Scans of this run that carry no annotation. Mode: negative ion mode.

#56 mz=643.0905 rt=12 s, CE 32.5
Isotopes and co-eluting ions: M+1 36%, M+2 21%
    51.0470;3
    92.9266;10
    94.9236;4
    215.0519;4
    227.0523;5
    241.0682;10
    255.0486;7
    267.0472;33
    269.0630;48
    285.0373;4
    285.0602;6
    295.0419;21
    301.0344;5
    313.0528;100
    329.0305;13
    335.0354;13
    336.0372;17
    351.0109;46
    369.0126;6
    392.9941;8
    495.0914;5
    509.1046;6
    520.6534;3
    523.0851;4
    536.3960;3
    539.0820;5
    625.0822;5
    643.0909;78

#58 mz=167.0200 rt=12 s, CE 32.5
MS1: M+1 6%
    69.0078;3
    78.9575;1
    92.9265;1
    96.0188;7
    97.0028;2
    98.0345;1
    123.0298;1
    124.0138;51
    142.0244;1
    167.0199;100

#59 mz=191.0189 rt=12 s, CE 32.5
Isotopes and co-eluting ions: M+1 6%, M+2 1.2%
    57.0330;5
    67.0173;1
    85.0279;29
    87.0072;41
    111.0073;100
    117.0180;1
    129.0180;8
    154.9975;2
    173.0083;4
    191.0189;17

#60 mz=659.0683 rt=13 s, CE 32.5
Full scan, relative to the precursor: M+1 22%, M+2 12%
    92.9262;100
    94.9235;61
    185.0744;15
    276.7730;15
    285.0400;24
    335.0334;42
    351.0127;82
    352.0121;45
    366.9875;32
    392.9926;45
    394.9928;17
    408.9694;34
    605.2189;18
    659.0647;76

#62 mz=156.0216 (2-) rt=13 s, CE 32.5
    59.0121;2
    74.0231;6
    89.9794;5
    91.5628;2
    91.5691;4
    96.9206;3
    96.9584;3
    96.9680;4
    126.0033;2
    131.9901;3
    140.9906;2
    144.9983;5
    156.0216;100
    159.0013;19
    159.9853;2
    171.0014;3
    174.0009;2
    184.9806;27
    185.9819;4
    196.9808;8
    201.0122;4
    202.0434;6
    210.9973;2
    212.0650;12
    213.0153;7
    213.0342;8
    213.0662;3
    214.0133;2
    223.0572;5
    228.0238;12
    229.0256;2
    239.0160;8
    240.0363;3
    253.0309;3
    256.0554;4
    268.0559;5

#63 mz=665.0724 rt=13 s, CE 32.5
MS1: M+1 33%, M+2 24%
    92.9265;61
    94.9235;45
    112.9485;8
    151.0530;7
    231.1402;8
    241.0683;12
    267.0471;38
    269.0635;32
    281.8620;8
    289.1096;7
    291.0828;20
    295.0417;22
    301.0371;8
    313.0530;100
    329.0313;10
    335.0343;9
    337.0340;10
    351.0107;22
    408.9650;12
    410.9690;11
    441.1045;8
    444.1830;8
    470.4230;7
    575.0794;11
    665.0717;55

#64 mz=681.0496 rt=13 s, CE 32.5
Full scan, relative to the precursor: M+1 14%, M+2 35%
    92.9264;100
    94.9235;82
    267.0483;17
    285.0412;15
    291.0826;14
    313.0535;35
    351.0140;17
    591.0490;20
    681.0541;22

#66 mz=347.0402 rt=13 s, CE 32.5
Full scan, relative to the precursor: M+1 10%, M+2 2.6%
    78.9574;100
    89.9241;2
    90.9320;3
    92.9264;10
    94.9235;9
    96.9204;2
    96.9681;45
    106.9269;1
    131.9222;1
    135.0298;19
    138.9787;3
    143.9592;2
    150.9789;6
    152.8829;1
    167.0198;3
    169.9629;1
    175.9487;1
    192.9905;3
    211.0007;7
    242.9916;1
    257.0076;18
    303.0127;1
    328.9926;14
    329.0284;1
    347.0408;22

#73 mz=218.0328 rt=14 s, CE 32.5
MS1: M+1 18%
    54.8993;43
    61.9934;49
    88.0390;100
    90.0263;63
    96.8835;48
    136.0335;53
    179.0284;66
    209.2233;64

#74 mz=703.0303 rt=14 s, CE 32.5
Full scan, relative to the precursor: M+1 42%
    59.0121;7
    67.0550;6
    75.0322;6
    89.0228;9
    92.9265;100
    94.9235;69
    96.9208;18
    116.9715;16
    118.9685;14
    128.0161;6
    152.8828;8
    261.1030;7
    313.0516;8
    351.0136;18
    500.5908;8
    539.6125;8

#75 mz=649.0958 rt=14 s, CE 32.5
    59.0123;18
    92.9266;100
    94.9235;59
    96.9208;11
    103.1115;6
    108.0931;6
    116.9712;50
    141.0156;58
    146.9820;7
    223.0183;8
    230.8615;7
    252.0391;14
    342.0160;40
    344.0328;16
    347.9797;7
    351.0156;10
    352.8815;7
    394.9929;15
    484.4250;7

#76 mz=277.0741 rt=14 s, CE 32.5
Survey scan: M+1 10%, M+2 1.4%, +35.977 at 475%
    59.0123;17
    71.0121;8
    75.0069;3
    78.9574;11
    85.0276;3
    89.0229;25
    92.9263;8
    94.9234;13
    96.9204;24
    96.9680;50
    101.0230;4
    107.0299;2
    113.0227;5
    115.0194;23
    118.9679;8
    124.0059;5
    130.1349;3
    141.0158;4
    149.0439;5
    157.0302;46
    158.9844;3
    178.9060;8
    178.9709;4
    187.0408;60
    195.0502;11
    203.0815;4
    217.0520;23
    222.7730;3
    241.0932;3
    277.0735;100

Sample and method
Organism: Homo sapiens
Mass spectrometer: Thermo Q Exactive Orbitrap
Preparation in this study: 10 uL whole blood extracted with 90 uL cold methanol, vortexed, centrifuged. Reversed-phase C18 (Kinetex), Q Exactive Orbitrap, positive and negative modes, full MS 125-1500 m/z, top 10 data-dependent MS2.
Extract: methanol
Material: whole blood
Method: reversed-phase C18, negative mode
Clinical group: healthy control
Sample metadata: chromatography: Reversed phase; Phenomenex Kinetex C18 (30 x 2.1mm,1.7um)
Dataset: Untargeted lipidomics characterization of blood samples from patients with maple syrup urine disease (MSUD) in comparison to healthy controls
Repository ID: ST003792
